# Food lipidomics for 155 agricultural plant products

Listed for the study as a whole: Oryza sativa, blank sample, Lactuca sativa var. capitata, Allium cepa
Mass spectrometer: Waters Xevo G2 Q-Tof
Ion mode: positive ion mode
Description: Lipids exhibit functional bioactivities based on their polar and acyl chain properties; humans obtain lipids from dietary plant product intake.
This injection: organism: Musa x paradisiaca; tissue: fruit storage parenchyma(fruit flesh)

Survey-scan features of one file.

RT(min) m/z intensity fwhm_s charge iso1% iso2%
6.10 862.6650 3.7e2 2 - - -
6.11 727.7057 8.3e2 4 - - -
6.11 149.0241 8.0e2 12 - - -
6.11 1054.7739 5.0e2 6 - - -
6.11 756.7176 4.2e2 7 - - -
6.11 1055.8156 3.7e2 6 - - -
6.12 849.6847 4.9e2 4 - - -
6.12 155.1207 3.7e2 8 - - -
6.13 831.6709 8.4e2 3 - - -
6.13 1055.7704 6.3e2 4 - - -
6.13 727.7196 5.1e2 6 - - -
6.13 392.2835 4.8e2 5 - - -
6.14 714.5050 9.7e2 5 - - -
6.14 149.9282 7.4e2 5 - - -
6.14 927.7223 4.4e2 4 - - -
6.14 815.7855 3.2e2 3 - - -
6.15 926.7444 1.1e3 5 1 29 -
6.15 902.7319 7.6e2 4 - - -
6.15 868.6558 5.0e2 5 - - -
6.15 817.6584 4.4e2 7 - - -
6.15 199.1706 3.2e2 10 - - -
6.16 169.1349 9.7e2 6 - - -
6.16 926.7314 8.2e2 7 1 38 -
6.16 817.6400 5.1e2 5 - - -
6.16 690.5261 4.7e2 7 - - -
6.16 759.5525 4.6e2 6 - - -
6.16 904.7246 4.3e2 3 - - -
6.16 1197.9035 3.7e2 5 - - -
6.18 1196.8796 7.4e2 3 - - -
6.18 427.3763 7.3e2 5 - - -
6.18 853.6434 6.9e2 4 - - -
6.18 815.6825 4.4e2 4 - - -
6.18 869.6877 4.4e2 8 - - -
6.19 888.7384 7.2e2 6 1 56 -
6.19 1076.7957 5.5e2 3 - - -
6.19 714.4865 4.8e2 8 1 54 -
6.19 338.3439 4.5e2 4 - - -
6.19 114.0922 3.9e2 5 - - -
6.19 907.7450 3.1e2 4 - - -
6.20 758.5848 8.8e2 6 - - -
6.20 903.7398 8.4e2 4 - - -
6.20 902.7561 7.8e2 7 1 50 -
6.20 870.6826 6.3e2 4 - - -
6.21 860.7051 8.6e2 3 - - -
6.21 839.6798 7.8e2 3 - - -
6.21 902.7682 6.8e2 4 - - -
6.21 816.6447 6.0e2 4 - - -
6.21 906.7235 5.7e2 8 - - -
6.21 845.7098 4.6e2 3 - - -
6.21 797.6786 4.4e2 5 - - -
6.22 692.5352 5.2e2 6 - - -
6.22 1010.7918 5.1e2 5 - - -
6.22 759.5726 5.0e2 6 - - -
6.23 149.9328 7.6e2 7 - - -
6.23 575.5057 4.8e2 5 - - -
6.23 125.1078 4.5e2 12 - - -
6.23 978.8037 3.0e2 7 - - -
6.24 757.5582 5.2e2 9 - - -
6.24 301.2240 4.1e2 4 - - -
6.24 882.6842 3.6e2 3 - - -
6.24 979.7734 3.0e2 6 - - -
6.26 886.7504 1.0e3 7 1 48 -
6.26 883.6782 7.5e2 5 - - -
6.26 808.6430 6.5e2 4 - - -
6.26 111.0940 5.4e2 3 - - -
6.26 129.1024 5.2e2 5 - - -
6.26 427.3040 4.7e2 5 - - -
6.26 879.6622 4.5e2 5 1 39 -
6.26 392.2852 4.5e2 7 - - -
6.26 409.3003 3.4e2 4 - - -
6.27 720.6940 4.1e2 5 - - -
6.28 183.1492 4.9e2 9 - - -
6.28 1095.7439 4.6e2 4 - - -
6.28 873.7454 4.1e2 10 - - -
6.28 782.5841 3.7e2 5 - - -
6.28 1171.8702 3.2e2 3 - - -
6.29 756.5593 8.6e2 16 - - -
6.29 1081.7584 6.7e2 4 - - -
6.29 691.5007 4.7e2 4 - - -
6.29 887.6532 3.3e2 3 - - -
6.30 718.5323 6.5e2 1 - - -
6.30 950.5842 3.9e2 2 - - -
6.30 928.7658 3.6e2 2 - - -
6.30 914.7575 3.2e2 3 - - -
6.30 1197.8810 3.2e2 3 - - -
6.30 149.0214 9.0e2 6 - - -
6.30 1076.8032 7.0e2 2 - - -
6.30 871.7341 6.0e2 3 - - -
6.30 998.8015 8.3e2 4 - - -
6.30 876.6553 5.4e2 4 - - -
6.30 114.0949 5.2e2 1 - - -
6.30 1031.8061 4.7e2 4 - - -
6.30 338.3461 3.7e2 2 - - -
6.31 871.7086 1.1e3 11 - - -
6.31 978.7842 6.3e2 2 - - -
6.31 392.2946 5.4e2 5 - - -
6.31 854.6435 1.1e3 2 - - -
6.31 881.6633 4.4e2 2 - - -
6.31 1062.8096 4.3e2 3 1 48 -
6.32 864.6838 9.8e2 2 - - -
6.32 999.8045 6.6e2 2 - - -
6.32 871.6870 6.6e2 3 - - -
6.32 872.7487 5.6e2 8 - - -
6.32 198.1617 3.9e2 2 - - -
6.32 188.9666 3.6e2 2 - - -
6.33 864.6557 1.0e3 3 - - -
6.33 139.1226 4.7e2 2 - - -
6.33 183.1507 4.6e2 3 - - -
6.33 861.7501 4.4e2 3 - - -
6.33 1196.8760 4.4e2 3 - - -
6.33 684.6014 2.8e2 4 - - -
6.34 742.7405 8.4e2 2 - - -
6.34 155.1182 3.8e2 2 - - -
6.34 844.6809 1.0e3 3 - - -
6.34 207.1583 5.7e2 4 - - -
6.34 778.5496 4.4e2 1 - - -
6.34 338.3460 5.2e2 4 - - -
6.34 856.7056 5.0e2 3 - - -
6.34 868.6884 2.8e2 3 - - -
6.34 1062.7914 2.8e2 3 - - -
6.35 741.7273 9.8e2 4 - - -
6.35 704.6520 8.2e2 4 - - -
6.35 1030.7943 4.6e2 5 - - -
6.35 714.5229 4.4e2 4 - - -
6.35 691.5313 4.3e2 2 - - -
6.35 692.5242 3.8e2 4 - - -
6.35 111.0910 2.8e2 3 - - -
6.35 171.1504 6.1e2 3 - - -
6.35 575.4995 5.5e2 2 - - -
6.35 209.0873 3.5e2 3 - - -
6.35 705.6417 3.0e2 4 - - -
6.36 129.1015 5.0e2 4 - - -
6.36 715.5058 3.2e2 2 - - -
6.37 784.5741 5.1e2 3 - - -
6.37 734.6670 4.3e2 5 - - -
6.37 607.5695 3.7e2 3 - - -
6.38 674.4889 7.6e2 1 - - -
6.38 928.7782 6.3e2 2 - - -
6.38 158.1554 4.2e2 5 - - -
6.38 720.6085 3.1e2 4 - - -
6.38 188.9605 1.0e3 7 - - -
6.38 427.3693 7.4e2 4 - - -
6.39 886.7514 8.7e2 3 - - -
6.39 758.5705 8.7e2 8 - - -
6.39 1173.8979 6.6e2 2 - - -
6.39 884.7151 5.0e2 2 - - -
6.39 815.7882 4.7e2 4 - - -
6.39 833.2158 4.6e2 1 - - -
6.39 831.6673 1.1e3 3 - - -
6.39 834.2288 4.6e2 2 - - -
6.39 419.3233 3.4e2 1 - - -
6.39 219.1775 2.9e2 6 - - -
6.39 757.5624 6.6e2 2 - - -
6.39 835.2260 6.4e2 2 - - -
6.39 908.7354 3.4e2 4 - - -
6.40 1056.8157 9.6e2 2 1 71 -
6.40 756.5463 9.0e2 3 - - -
6.40 770.7613 3.4e2 3 - - -
6.40 884.6666 5.7e2 3 - - -
6.40 872.6608 5.2e2 3 - - -
6.40 125.1078 3.3e2 8 - - -
6.40 826.6867 3.1e2 1 - - -
6.40 832.6909 2.8e2 2 - - -
6.41 885.6833 4.0e2 3 - - -
6.41 760.5919 4.0e2 4 - - -
6.41 883.7028 3.2e2 2 - - -
6.41 872.7135 3.2e2 1 - - -
6.41 552.4510 2.9e2 2 - - -
6.41 301.2145 5.1e2 12 - - -
6.42 149.0211 5.1e2 2 - - -
6.42 716.5340 4.6e2 9 - - -
6.42 1056.8387 4.1e2 1 - - -
6.42 1198.9011 2.9e2 3 - - -
6.42 886.7380 7.2e2 2 - - -
6.42 854.6422 7.0e2 2 1 28 -
6.42 871.5841 5.2e2 2 - - -
6.42 927.7784 4.1e2 4 - - -
6.42 1030.7632 5.2e2 3 - - -
6.42 887.7558 4.8e2 2 - - -
6.42 151.1251 3.6e2 3 - - -
6.42 836.2406 2.9e2 2 - - -
6.43 142.1222 8.6e2 1 - - -
6.43 784.6496 8.3e2 4 - - -
6.43 834.2359 6.8e2 2 - - -
6.43 392.2830 4.8e2 3 - - -
6.43 872.5726 3.6e2 2 - - -
6.43 872.7045 5.2e2 3 - - -
6.43 854.6811 4.3e2 1 - - -
6.43 847.7316 4.0e2 5 - - -
6.43 708.6186 2.9e2 6 - - -
6.44 1026.8440 6.3e2 3 - - -
6.44 553.4469 5.6e2 2 - - -
6.44 689.4823 4.1e2 2 - - -
6.44 169.1328 8.7e2 12 - - -
6.44 1051.8092 7.8e2 2 - - -
6.44 834.6668 7.3e2 2 - - -
6.44 884.6818 6.7e2 4 - - -
6.44 826.7014 4.6e2 2 - - -
6.44 1199.9144 2.8e2 1 - - -
6.45 757.5582 6.4e2 2 - - -
